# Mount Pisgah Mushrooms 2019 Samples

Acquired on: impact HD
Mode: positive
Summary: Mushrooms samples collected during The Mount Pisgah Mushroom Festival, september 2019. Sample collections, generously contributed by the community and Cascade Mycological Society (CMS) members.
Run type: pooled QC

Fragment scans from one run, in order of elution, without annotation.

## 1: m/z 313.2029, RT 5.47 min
m/z 268.0827=100.0; 313.2021=21.4; 212.0869=11.9; 184.0901=6.8; 286.1013=6.2; 177.0226=5.2; 269.0901=5.2; 229.1539=4.9

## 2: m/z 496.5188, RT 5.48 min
m/z 408.4142=100.0; 409.4134=40.0; 236.1323=29.4; 496.5193=29.0; 479.4894=28.2; 480.4937=13.6; 410.4194=8.4; 425.4504=7.1; 406.4014=6.6; 176.0474=6.1; 336.1150=5.7; 227.1081=5.2

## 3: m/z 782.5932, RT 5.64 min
m/z 184.0543=100.0; 695.5220=69.7; 782.5898=47.6; 696.5298=31.8; 185.0569=14.0; 207.9793=11.5; 708.5618=11.2; 437.1895=9.9; 599.5070=8.4; 336.1062=5.8; 393.2959=5.5; 415.2758=5.5; 162.0314=5.3; 134.9776=5.2

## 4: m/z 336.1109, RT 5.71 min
m/z 336.1116=100.0; 308.0796=11.5; 179.1207=7.8; 180.1271=4.6; 123.0559=4.3

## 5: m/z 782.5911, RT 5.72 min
m/z 184.0529=100.0; 695.5237=95.3; 782.5938=57.7; 696.5225=42.5; 207.9789=31.3; 779.4392=11.7; 437.1996=9.8; 415.2838=8.8; 120.9406=8.3; 697.5464=8.3; 575.4929=8.2; 708.5640=7.3; 161.1115=6.3; 444.3378=6.3

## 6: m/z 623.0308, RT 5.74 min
m/z 623.0324=100.0; 540.0040=90.8; 477.9843=35.4; 558.0151=26.2; 393.9636=24.4; 455.9810=20.1; 475.9924=16.8; 415.9656=16.1; 413.9684=12.4; 331.9436=12.1; 541.0030=9.0; 351.9508=8.2; 457.9798=5.8; 291.9262=5.6

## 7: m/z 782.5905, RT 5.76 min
m/z 695.5244=100.0; 184.0528=94.7; 782.5918=61.8; 696.5289=37.6; 207.9791=16.8; 697.5369=14.5; 437.1767=10.3; 695.4581=8.1; 336.1154=8.0; 709.5735=7.8; 575.5084=7.7; 415.2748=7.5; 120.9420=6.5; 160.9969=6.1

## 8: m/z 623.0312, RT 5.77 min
m/z 623.0323=100.0; 540.0046=87.7; 477.9870=32.6; 558.0156=29.2; 455.9814=21.3; 393.9651=19.0; 475.9898=15.8; 413.9702=13.7; 415.9679=11.1; 541.0067=8.0; 331.9427=7.6; 351.9527=6.4; 457.9841=5.6; 269.9233=5.4

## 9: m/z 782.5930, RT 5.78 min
m/z 184.0544=100.0; 695.5229=79.9; 782.5880=56.2; 207.9793=39.0; 696.5281=27.8; 185.0564=12.6; 708.5647=9.3; 709.5492=9.1; 779.5044=9.1; 599.5007=8.3; 697.5199=8.2; 134.9762=7.1; 597.4910=6.7; 575.5043=6.5

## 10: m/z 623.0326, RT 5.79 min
m/z 623.0323=100.0; 540.0032=96.5; 477.9857=35.4; 558.0164=32.3; 393.9634=23.5; 455.9832=21.1; 475.9867=14.4; 541.0089=13.8; 415.9670=11.1; 413.9699=10.6; 351.9488=7.8; 331.9460=7.7; 289.9343=5.9; 457.9773=5.9

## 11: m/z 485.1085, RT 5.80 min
m/z 485.1077=100.0; 97.0359=2.1; 283.0347=1.8; 395.4036=1.7; 140.0453=1.7; 225.0473=1.6; 227.0233=1.6; 209.0588=1.6

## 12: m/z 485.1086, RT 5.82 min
m/z 485.1103=100.0; 140.0453=6.4; 483.2390=6.4; 227.1111=5.0; 395.4044=5.0; 176.0435=4.7; 231.0433=4.4

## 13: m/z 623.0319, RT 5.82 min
m/z 623.0326=100.0; 540.0042=85.7; 477.9858=32.4; 558.0164=25.6; 475.9914=19.4; 393.9635=17.8; 455.9807=16.6; 413.9711=12.6; 541.0049=10.8; 415.9656=9.1; 331.9468=7.2; 351.9514=7.0; 457.9769=4.8; 289.9301=4.7

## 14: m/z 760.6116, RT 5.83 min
m/z 760.6136=100.0; 575.5020=51.0; 498.3777=42.6; 576.5048=14.8; 236.1362=14.3; 480.3661=14.1; 499.3826=14.0; 184.0505=6.9; 671.5157=6.7; 577.5118=5.8; 337.2650=5.7; 599.5148=4.7; 621.4985=4.2; 758.5934=3.9

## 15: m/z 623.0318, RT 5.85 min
m/z 623.0317=100.0; 540.0032=93.9; 558.0137=30.7; 477.9858=27.0; 475.9911=18.1; 455.9830=15.5; 413.9709=13.2; 393.9642=12.8; 331.9448=10.6; 415.9673=9.9; 289.9300=7.7; 457.9780=7.5; 541.0044=7.4; 351.9485=6.5

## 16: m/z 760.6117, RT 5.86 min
m/z 760.6107=100.0; 498.3755=66.4; 575.5004=46.9; 576.5080=21.7; 499.3787=14.2; 236.1354=13.0; 480.3683=13.0; 184.0525=12.8; 577.5060=7.3; 163.9862=6.9; 500.3868=4.2; 671.5188=4.1; 758.5830=3.7; 163.1292=3.6

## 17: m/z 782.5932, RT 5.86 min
m/z 184.0541=100.0; 695.5218=90.8; 696.5253=72.0; 782.5909=62.0; 207.9815=28.8; 697.5373=19.9; 437.1952=14.9; 708.5486=8.2; 599.5004=7.8; 709.5638=7.5; 444.3362=7.2; 185.0556=6.3; 416.2771=5.6; 723.5237=5.1

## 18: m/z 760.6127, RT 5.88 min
m/z 760.6100=100.0; 575.5010=48.7; 498.3747=40.3; 576.5065=20.9; 499.3803=17.9; 236.1353=15.0; 480.3673=10.2; 184.0509=8.2; 577.5086=7.5; 671.5238=6.4; 337.2637=5.0; 239.2227=4.3; 670.5050=3.8; 599.5039=3.3

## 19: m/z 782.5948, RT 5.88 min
m/z 695.5232=100.0; 184.0530=75.6; 782.5919=57.3; 696.5269=55.1; 207.9810=19.0; 708.5555=18.4; 697.5353=17.0; 709.5634=7.4; 415.2809=4.8; 176.0454=4.7; 337.2611=4.7; 437.1883=4.6; 171.0795=4.5; 700.2468=4.5

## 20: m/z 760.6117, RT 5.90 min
m/z 760.6126=100.0; 498.3776=47.4; 575.5000=33.8; 576.5024=17.7; 499.3774=12.9; 236.1344=11.4; 480.3611=9.1; 671.5233=5.3; 184.0522=5.2; 263.2235=4.3; 481.3741=4.1; 577.5070=3.5; 350.2531=3.4; 500.3790=2.7

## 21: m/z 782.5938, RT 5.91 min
m/z 695.5269=100.0; 184.0533=81.4; 782.5936=64.2; 696.5268=58.0; 207.9795=33.6; 708.5526=19.1; 697.5260=11.6; 723.5154=7.0; 599.4977=6.4; 417.2906=6.2; 415.2734=5.9; 709.5651=5.7; 185.0613=5.4; 245.2165=5.3

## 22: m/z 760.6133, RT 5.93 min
m/z 760.6119=100.0; 498.3766=47.6; 575.5031=33.7; 499.3783=16.3; 236.1344=15.6; 576.5022=15.3; 480.3684=14.4; 577.5110=5.1; 263.2254=4.0; 671.5273=3.7; 313.2649=3.5; 184.0518=3.4; 599.4997=2.9; 481.3690=2.7

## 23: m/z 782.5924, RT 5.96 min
m/z 695.5265=100.0; 782.5923=58.2; 184.0540=52.0; 696.5291=50.3; 207.9811=15.6; 697.5308=13.5; 708.5550=11.7; 709.5623=7.9; 575.4978=5.5; 415.2747=5.1; 698.5477=4.7; 679.5309=4.3; 697.4705=3.4; 185.0594=3.2

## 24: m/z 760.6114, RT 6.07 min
m/z 760.6130=100.0; 498.3745=44.6; 575.5006=17.9; 499.3781=14.0; 236.1339=11.1; 480.3640=11.0; 576.5063=6.0; 184.0522=3.1; 671.5244=3.0; 577.5101=2.4; 481.3719=2.3; 500.3826=2.1; 758.5946=2.0; 137.1075=1.8

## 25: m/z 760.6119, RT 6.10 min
m/z 760.6101=100.0; 498.3756=40.7; 575.5015=14.9; 499.3799=13.7; 236.1348=11.3; 480.3653=9.6; 576.5020=6.5; 500.3812=3.6; 758.5965=2.6; 672.5225=2.6; 671.5231=2.4; 481.3686=2.3; 600.5018=2.1; 577.5090=2.1

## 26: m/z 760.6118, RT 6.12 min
m/z 760.6126=100.0; 498.3761=49.3; 499.3799=15.3; 236.1345=13.6; 575.5033=13.3; 480.3666=7.6; 576.5060=5.4; 184.0537=3.6; 671.5250=3.2; 481.3665=2.9; 672.5231=1.8; 758.5894=1.8; 500.3857=1.8; 599.5030=1.6

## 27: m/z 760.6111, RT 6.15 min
m/z 760.6117=100.0; 498.3768=48.5; 499.3799=17.3; 236.1326=15.9; 575.5017=15.5; 480.3649=11.3; 576.5035=5.7; 500.3841=3.8; 671.5285=3.6; 599.5041=3.3; 481.3647=3.3; 758.5865=2.9; 184.0529=2.7; 237.1381=2.5

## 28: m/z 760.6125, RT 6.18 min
m/z 760.6123=100.0; 498.3757=43.1; 499.3788=15.3; 575.5018=13.9; 236.1339=11.3; 480.3645=9.2; 576.5050=6.7; 671.5234=4.1; 599.5009=3.3; 184.0544=2.8; 758.5862=2.5; 672.5300=2.3; 481.3688=2.3; 500.3849=1.7

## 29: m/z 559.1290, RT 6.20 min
m/z 559.1296=100.0; 162.0284=3.0; 355.0586=2.8; 176.0456=2.4; 557.4066=2.3; 134.9833=2.1; 437.1943=2.1; 123.0169=1.9; 356.0637=1.9; 367.1974=1.8; 556.2742=1.8

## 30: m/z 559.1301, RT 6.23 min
m/z 559.1294=100.0; 225.0460=3.1; 357.0582=2.9; 301.1984=2.3; 299.0529=1.8; 285.9983=1.2; 223.0470=1.2; 286.9954=1.0; 356.0541=1.0; 175.0131=0.9; 73.0142=0.9; 207.0185=0.9; 111.0587=0.9

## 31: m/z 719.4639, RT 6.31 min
m/z 621.4853=100.0; 599.5025=82.1; 622.4899=60.7; 719.4681=56.1; 120.9403=23.0; 600.5077=22.2; 336.1121=19.8; 601.5120=15.4; 576.5053=14.5; 460.3547=14.2; 263.2242=13.1; 623.4973=11.3; 236.1340=10.3; 498.3767=10.1

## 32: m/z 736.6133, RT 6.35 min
m/z 736.6129=100.0; 474.3723=28.7; 599.5045=19.8; 236.1337=18.0; 733.5840=14.1; 461.1999=11.0; 734.5927=9.8; 480.3661=8.1; 456.3683=7.6; 498.3702=7.0; 475.3754=5.9; 95.0588=5.1; 471.3511=4.8; 499.3799=4.7

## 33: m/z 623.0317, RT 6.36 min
m/z 623.0317=100.0; 540.0045=97.2; 477.9850=36.1; 558.0137=32.6; 475.9883=22.3; 393.9633=21.8; 455.9824=20.7; 413.9714=15.6; 331.9439=14.6; 415.9653=12.7; 541.0091=10.0; 289.9313=7.3; 457.9816=7.0; 351.9511=6.9

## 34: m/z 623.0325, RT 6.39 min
m/z 623.0317=100.0; 540.0038=78.5; 477.9843=31.0; 558.0153=26.5; 475.9893=23.1; 455.9805=15.9; 393.9623=14.8; 331.9431=12.5; 541.0110=12.1; 415.9650=11.0; 351.9515=9.6; 413.9718=8.5; 289.9304=7.1; 457.9788=6.3

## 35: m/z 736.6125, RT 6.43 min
m/z 736.6096=100.0; 474.3746=42.4; 733.5846=17.9; 498.3768=16.0; 461.2001=12.1; 236.1321=9.4; 734.5918=9.0; 599.5028=7.2; 471.3532=5.8; 600.5045=5.3; 575.5002=4.9; 475.3749=4.9; 499.3771=4.8; 480.3634=4.7

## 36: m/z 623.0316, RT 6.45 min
m/z 623.0320=100.0; 540.0038=97.0; 477.9876=34.8; 558.0163=28.8; 475.9908=19.8; 393.9613=19.3; 455.9802=19.2; 541.0048=11.3; 413.9697=11.2; 331.9433=10.7; 415.9676=8.3; 289.9330=7.4; 457.9778=6.2; 351.9491=4.8

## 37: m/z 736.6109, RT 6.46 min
m/z 736.6083=100.0; 474.3765=37.5; 733.5820=14.7; 498.3753=12.5; 475.3779=12.1; 236.1332=12.1; 734.5919=10.4; 461.1982=8.7; 599.5057=7.4; 499.3741=5.3; 456.3618=5.3; 575.4987=4.9; 600.5073=3.7; 500.3800=3.2

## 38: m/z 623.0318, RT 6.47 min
m/z 623.0309=100.0; 540.0034=85.6; 477.9857=31.3; 558.0176=23.0; 393.9640=19.7; 455.9843=15.4; 415.9663=14.2; 475.9883=13.9; 413.9698=12.8; 541.0054=11.3; 457.9786=8.2; 331.9459=7.7; 351.9516=7.0; 289.9308=6.9

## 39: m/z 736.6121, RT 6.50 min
m/z 736.6118=100.0; 474.3747=33.9; 236.1332=21.2; 498.3773=15.0; 733.5809=12.6; 461.2007=9.9; 475.3815=9.6; 575.5021=7.7; 734.5924=7.1; 499.3879=5.6; 456.3694=5.4; 599.5051=4.7; 470.3419=4.1; 476.3893=3.8

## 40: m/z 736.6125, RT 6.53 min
m/z 736.6108=100.0; 474.3767=42.3; 498.3730=18.3; 733.5773=14.4; 236.1327=12.6; 499.3798=11.8; 475.3770=9.2; 599.5025=6.9; 461.2012=6.3; 734.5848=6.0; 480.3635=5.6; 456.3638=4.6; 470.3430=4.1; 575.4996=3.9

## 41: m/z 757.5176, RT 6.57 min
m/z 599.5031=100.0; 575.5019=61.7; 671.5229=61.2; 600.5023=50.3; 498.3783=36.7; 667.4926=28.7; 672.5246=26.1; 263.2231=19.9; 337.2661=19.8; 576.5126=16.4; 754.5577=15.4; 668.5009=14.8; 236.1317=12.6; 601.5121=11.4

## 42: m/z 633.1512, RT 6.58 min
m/z 633.1500=100.0; 225.0423=1.5; 284.9956=1.4; 358.0676=1.3; 631.3712=1.1; 184.8706=1.1; 631.4283=1.0; 301.0464=1.0; 223.0542=1.0; 149.0230=0.9; 174.9752=0.9; 242.9285=0.9

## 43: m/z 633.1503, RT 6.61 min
m/z 633.1495=100.0; 176.0471=4.3; 223.0492=3.7; 134.9801=3.3; 295.1462=3.1; 631.4584=3.0; 123.0164=2.9; 356.0616=2.5; 437.1831=2.5; 175.0119=2.4; 313.1545=2.2; 631.5102=2.2; 132.9640=2.2; 191.0890=2.2

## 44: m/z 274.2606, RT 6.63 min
m/z 274.2615=100.0; 256.2523=24.6; 105.0422=14.7; 178.0568=8.7; 257.2508=8.1; 218.0853=6.5; 230.2322=6.1; 230.1210=6.0; 203.0677=5.9; 163.0466=4.9; 102.0613=4.7; 254.2393=4.6

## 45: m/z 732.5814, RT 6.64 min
m/z 732.5790=100.0; 474.3761=47.2; 470.3435=43.8; 498.3742=42.7; 236.1343=23.9; 480.3679=13.8; 456.3613=13.3; 475.3804=11.8; 575.4985=10.1; 471.3427=9.9; 643.4910=9.7; 452.3353=9.7; 499.3767=8.1; 730.5576=6.2

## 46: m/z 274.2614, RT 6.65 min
m/z 274.2613=100.0; 256.2481=19.9; 106.0592=11.2; 88.0450=8.7; 179.0669=8.7; 105.0476=7.6; 123.0700=6.2

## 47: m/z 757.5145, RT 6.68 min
m/z 599.5056=100.0; 671.5225=65.6; 600.5061=46.3; 575.4991=45.1; 667.4933=27.5; 672.5263=26.4; 498.3759=24.3; 576.5043=16.3; 263.2234=15.6; 337.2643=14.5; 184.0537=12.5; 668.4967=12.5; 601.5134=11.4; 754.5633=9.8

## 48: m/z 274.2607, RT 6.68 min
m/z 274.2609=100.0; 254.2303=12.3; 105.0431=11.4; 233.1146=10.5; 106.0587=9.1; 256.2502=8.4; 183.1913=8.1; 218.0942=7.7; 117.0436=7.4; 88.0484=6.7; 191.0646=6.3; 203.0727=6.2; 171.0944=6.1; 86.0339=5.7

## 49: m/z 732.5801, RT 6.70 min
m/z 732.5799=100.0; 474.3758=66.3; 498.3756=40.0; 236.1331=35.5; 470.3419=22.0; 575.5057=20.2; 499.3773=14.4; 456.3656=10.9; 643.4884=10.8; 480.3722=10.6; 184.0534=10.2; 475.3755=9.6; 471.3480=9.5; 573.4881=8.2

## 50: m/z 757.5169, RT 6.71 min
m/z 599.5018=100.0; 671.5231=71.3; 575.5024=50.8; 600.5038=48.8; 498.3744=31.4; 672.5330=24.0; 667.4882=21.1; 236.1324=15.0; 337.2649=14.9; 754.5613=14.6; 576.5089=14.5; 184.0528=13.2; 499.3785=11.8; 601.5081=10.8

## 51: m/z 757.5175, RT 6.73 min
m/z 599.5038=100.0; 600.5055=52.1; 671.5238=48.8; 575.5035=43.5; 498.3765=32.9; 672.5252=26.4; 263.2223=18.4; 184.0524=16.7; 667.4898=14.0; 576.5046=13.0; 601.5090=12.7; 337.2664=11.9; 500.3926=9.3; 95.0567=8.9

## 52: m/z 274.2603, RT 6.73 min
m/z 274.2581=100.0; 256.2475=21.7; 191.0682=13.7; 233.1147=10.7; 218.0914=9.8; 254.2333=9.4; 105.0436=7.8; 149.0585=7.3; 88.0451=6.8; 100.0488=6.1; 106.0619=6.0; 102.0641=5.8; 205.0827=5.2; 272.1481=5.2

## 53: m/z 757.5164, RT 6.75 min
m/z 599.5039=100.0; 600.5082=43.5; 575.4999=43.4; 671.5233=36.1; 498.3742=34.4; 263.2220=18.4; 337.2641=16.8; 601.5093=13.9; 672.5364=11.6; 184.0538=10.3; 576.5023=10.1; 123.0902=9.4; 95.0552=7.2; 236.1337=6.8

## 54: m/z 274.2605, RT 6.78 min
m/z 274.2602=100.0; 256.2513=25.9; 88.0475=11.1; 191.0681=8.1; 233.1148=6.1; 106.0565=6.0; 117.0471=5.4; 218.0891=5.3; 70.0354=5.1; 254.2269=4.9; 230.2250=4.5; 204.0741=4.4; 93.0410=4.3; 115.0212=4.1

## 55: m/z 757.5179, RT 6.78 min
m/z 599.5044=100.0; 671.5267=40.1; 498.3759=39.0; 575.5005=35.0; 600.5067=34.7; 184.0537=18.8; 263.2238=17.5; 672.5287=16.3; 236.1347=15.6; 576.5094=12.8; 499.3836=11.4; 500.3871=10.8; 601.5068=10.0; 496.3596=10.0

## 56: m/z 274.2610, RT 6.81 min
m/z 274.2610=100.0; 256.2511=18.4; 205.0831=11.8; 106.0588=11.1; 117.0430=8.8; 191.0648=8.2; 105.0412=7.9; 230.1235=5.9; 233.1120=5.7; 102.0654=5.2; 88.0456=4.1; 203.0692=4.0

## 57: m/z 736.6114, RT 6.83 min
m/z 736.6100=100.0; 474.3765=35.8; 498.3783=13.0; 236.1334=12.8; 475.3799=10.5; 734.5961=7.9; 499.3762=5.4; 461.1986=4.8; 456.3636=4.8; 480.3610=4.0; 733.5825=3.9; 481.3645=3.4; 599.4985=2.3; 575.4958=2.0

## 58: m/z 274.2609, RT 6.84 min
m/z 274.2613=100.0; 256.2495=19.5; 106.0585=12.5; 88.0455=10.8; 191.0655=10.5; 254.2329=10.0; 218.0891=9.3; 179.0660=6.9; 233.1107=6.4; 91.0240=6.0; 205.0830=5.9; 105.0415=5.7; 117.0468=5.3; 107.0597=5.1

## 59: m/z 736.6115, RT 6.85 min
m/z 736.6110=100.0; 474.3761=38.4; 498.3760=18.1; 236.1337=14.2; 475.3773=11.4; 456.3647=6.8; 734.5959=6.4; 461.2011=5.3; 499.3792=5.2; 575.5013=5.1; 480.3646=5.0; 733.5793=3.7; 472.3576=2.9; 476.3839=2.4

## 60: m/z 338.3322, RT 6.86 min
m/z 336.1093=100.0; 296.3229=11.2; 308.0780=9.0; 149.1104=8.7; 83.0563=8.6; 97.0735=7.3; 125.0719=6.7; 111.0540=6.6; 336.1877=6.5; 256.2499=5.7; 247.2295=5.4; 297.3231=5.4; 81.0427=4.9; 223.0776=4.9
